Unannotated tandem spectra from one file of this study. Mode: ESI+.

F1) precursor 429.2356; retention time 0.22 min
[222.970, 14] [267.263, 16] [268.025, 13] [269.040, 4] [280.242, 11] [281.138, 17] [285.318, 3] [295.136, 2] [296.178, 6] [298.055, 7] [301.139, 4] [318.137, 3] [327.127, 3] [339.312, 15] [353.901, 11] [354.960, 3] [355.815, 5] [369.225, 100] [370.156, 50] [371.029, 20] [399.139, 3] [412.476, 7]

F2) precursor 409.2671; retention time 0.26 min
[202.010, 27] [228.063, 24] [244.003, 60] [246.010, 52] [256.958, 9] [262.038, 30] [265.285, 11] [280.182, 9] [296.094, 27] [297.115, 76] [298.059, 19] [319.088, 27] [321.280, 12] [333.014, 32] [347.984, 23] [349.217, 61] [350.076, 45] [351.240, 38] [365.326, 38] [377.317, 57] [390.022, 100] [391.252, 45]

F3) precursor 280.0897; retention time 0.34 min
[104.030, 100] [153.989, 16] [204.826, 13] [220.916, 99]

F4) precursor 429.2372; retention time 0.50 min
[201.810, 5] [222.129, 9] [222.983, 15] [267.199, 8] [267.968, 9] [272.088, 5] [272.963, 7] [280.307, 6] [281.036, 15] [303.065, 6] [313.765, 4] [317.133, 18] [339.147, 8] [354.082, 6] [355.125, 7] [369.240, 100] [370.209, 44] [371.168, 11] [391.955, 6] [410.759, 8] [411.409, 5] [412.067, 8]

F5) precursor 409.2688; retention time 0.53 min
[141.919, 7] [201.946, 41] [207.086, 8] [223.051, 8] [228.097, 12] [245.979, 16] [280.139, 17] [281.193, 11] [296.149, 24] [297.140, 13] [298.049, 8] [334.963, 8] [347.161, 6] [347.928, 25] [349.053, 25] [349.975, 16] [351.204, 31] [376.266, 9] [377.324, 22] [390.032, 100] [391.097, 38] [391.929, 17]

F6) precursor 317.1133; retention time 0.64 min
[169.023, 4] [169.895, 72] [185.949, 4] [214.982, 4] [228.110, 19] [241.216, 7] [245.149, 6] [255.162, 7] [256.066, 16] [257.140, 9] [257.996, 12] [258.932, 34] [274.080, 100] [284.298, 4] [285.208, 9] [287.164, 16] [288.245, 11] [298.322, 11] [299.191, 15] [300.206, 5] [302.282, 4] [303.141, 16]

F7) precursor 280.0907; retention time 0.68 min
[104.099, 83] [166.949, 9] [204.878, 36] [206.176, 3] [220.964, 100] [247.172, 5] [261.114, 4] [266.098, 3]

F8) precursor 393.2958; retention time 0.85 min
[185.979, 5] [201.890, 46] [222.907, 2] [228.063, 3] [230.014, 11] [244.014, 3] [245.943, 54] [259.994, 4] [280.018, 31] [281.141, 100] [282.205, 4] [290.226, 4] [332.041, 7] [333.181, 8] [334.105, 6] [335.151, 4] [361.320, 2] [374.064, 16] [375.010, 5]

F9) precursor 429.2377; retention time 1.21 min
[180.956, 23] [223.000, 4] [240.002, 21] [245.997, 15] [262.000, 4] [268.016, 62] [273.000, 4] [302.000, 4] [311.043, 9] [317.135, 9] [355.128, 29] [369.364, 4] [370.147, 100] [371.079, 51] [372.138, 9] [411.230, 10] [412.273, 14] [413.945, 27]

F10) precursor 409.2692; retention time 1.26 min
[191.227, 15] [201.945, 100] [207.179, 11] [222.089, 12] [244.128, 39] [245.991, 86] [247.950, 19] [262.074, 50] [263.901, 16] [288.180, 13] [295.033, 33] [297.053, 39] [298.130, 44] [348.074, 57] [349.085, 27] [349.924, 54] [351.251, 87] [377.332, 27] [378.287, 19] [391.197, 23] [391.861, 46] [394.191, 14]

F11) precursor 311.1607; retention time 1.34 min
[111.046, 5] [142.958, 4] [164.103, 25] [164.947, 13] [169.046, 3] [170.060, 100] [185.987, 53] [199.889, 6] [209.907, 6] [214.047, 4] [222.147, 16] [235.073, 13] [239.219, 5] [251.142, 12] [253.006, 6] [264.865, 3] [267.135, 4] [278.213, 60] [279.167, 49] [282.319, 4] [292.326, 17] [293.178, 28]

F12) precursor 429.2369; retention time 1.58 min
[180.913, 9] [186.038, 9] [222.140, 7] [223.010, 11] [223.968, 8] [239.924, 8] [245.982, 13] [267.902, 24] [302.043, 8] [311.031, 17] [318.091, 8] [319.122, 7] [341.257, 9] [355.095, 6] [369.260, 9] [370.196, 100] [371.159, 19] [372.095, 15] [411.345, 6] [412.140, 8] [413.148, 6] [413.978, 24]

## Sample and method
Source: Mus musculus
Instrument: LTQ FT
Material: trunk tissue section
Method: nanoDESI, m/z 100-700
Dataset: mouse embryo tissue section nanoDESI data dependent collection
